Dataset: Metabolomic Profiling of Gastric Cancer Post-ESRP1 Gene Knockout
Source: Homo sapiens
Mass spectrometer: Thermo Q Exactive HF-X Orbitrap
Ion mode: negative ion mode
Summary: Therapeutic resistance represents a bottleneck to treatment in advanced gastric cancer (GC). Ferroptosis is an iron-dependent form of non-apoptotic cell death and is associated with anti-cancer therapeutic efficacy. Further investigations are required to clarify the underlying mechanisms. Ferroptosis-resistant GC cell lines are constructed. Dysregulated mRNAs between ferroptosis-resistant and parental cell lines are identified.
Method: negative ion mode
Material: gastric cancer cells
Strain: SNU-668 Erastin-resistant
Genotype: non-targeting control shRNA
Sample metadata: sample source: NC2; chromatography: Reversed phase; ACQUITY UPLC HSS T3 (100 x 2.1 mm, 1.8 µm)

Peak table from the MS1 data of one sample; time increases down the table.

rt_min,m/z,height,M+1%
0.49,272.0652,2.8e6,-
0.49,445.0523,2.5e6,-
0.49,294.0471,2.1e6,-
0.49,234.0436,1.7e6,-
0.49,229.0114,1.5e6,-
0.49,232.0935,1.5e6,-
0.49,644.0288,1.1e6,-
0.49,157.0610,1.0e6,-
0.49,579.0259,1.0e6,-
0.49,175.0846,1.0e6,-
0.49,248.0207,9.9e5,-
0.49,268.0857,9.5e5,-
0.49,352.0053,9.4e5,-
0.49,132.8992,9.0e5,-
0.49,726.0329,7.6e5,-
0.49,367.9791,6.6e5,-
0.49,290.0054,6.6e5,-
0.49,425.9379,6.2e5,-
0.49,281.9784,5.7e5,-
0.49,137.8908,5.6e5,-
0.49,302.1007,5.0e5,-
0.49,399.9936,4.6e5,-
0.49,348.9881,4.5e5,-
0.49,303.0947,4.4e5,-
0.49,339.9910,3.8e5,-
0.49,128.8911,3.7e5,-
0.49,285.9419,3.4e5,-
0.49,334.0075,3.1e5,-
0.49,120.0114,2.6e6,-
0.49,343.9943,1.7e6,-
0.49,523.0757,1.5e6,-
0.49,686.0141,1.2e6,-
0.49,701.9878,9.2e5,-
0.49,748.0141,8.2e5,-
0.49,525.0724,6.5e5,-
0.49,545.0575,6.0e5,-
0.49,473.0837,5.3e5,-
0.49,157.0358,5.0e5,-
0.49,428.0256,4.4e5,-
0.49,428.0567,4.2e5,-
0.50,187.0186,1.9e6,-
0.50,233.0775,1.9e6,-
0.50,366.0568,7.3e5,-
0.50,216.0984,4.7e5,-
0.51,321.2060,2.2e6,-
0.51,203.0667,2.0e6,-
0.51,347.0746,1.6e6,-
0.51,260.0886,1.4e6,-
0.51,269.0545,1.3e6,-
0.51,266.0704,1.3e6,-
0.51,201.1351,6.9e5,-
0.51,189.0874,6.3e5,-
0.51,349.0714,5.8e5,-
0.51,290.0992,5.4e5,-
0.51,271.0516,5.4e5,-
0.51,143.0453,4.8e5,-
0.51,229.0477,4.4e5,-
0.52,540.0528,3.6e6,-
0.52,322.0441,2.5e6,-
0.52,380.9867,2.1e6,-
0.52,105.0182,1.8e6,-
0.52,157.0246,1.7e6,-
0.52,199.0371,1.6e6,-
0.52,613.1394,1.1e6,-
0.52,211.0006,1.0e6,-
0.52,442.9869,9.5e5,-
0.52,261.0726,9.1e5,-
0.52,347.0394,9.1e5,-
0.52,402.9683,8.6e5,-
0.52,331.1257,8.5e5,-
0.52,114.0549,8.5e5,-
0.52,322.1139,8.1e5,-
0.52,382.9836,7.8e5,-
0.52,274.1045,6.5e5,-
0.52,78.9705,6.5e5,-
0.52,132.0114,6.1e5,-
0.52,663.0840,5.8e5,-
0.52,230.1143,5.5e5,-
0.52,177.0331,5.2e5,-
0.53,344.0320,1.5e6,-
0.53,173.0923,1.3e6,-
0.53,134.0462,9.8e5,-
0.53,384.0324,8.7e5,-
0.53,386.0165,8.4e5,-
0.53,420.0083,6.0e5,-
0.53,482.0086,5.3e5,-
0.53,246.1092,5.2e5,-
0.53,280.8740,3.0e5,-
0.53,110.0237,2.0e6,-
0.53,348.7717,1.1e6,-
0.53,286.9249,1.0e6,-
0.53,289.0677,9.8e5,-
0.53,192.9891,7.4e5,-
0.53,247.0932,6.2e5,-
0.53,200.0558,5.4e5,-
0.53,122.0237,4.9e5,-
0.53,140.0343,4.2e5,-
0.53,238.8891,3.5e5,-
0.53,148.9488,3.1e5,-
0.54,346.7746,1.9e6,-
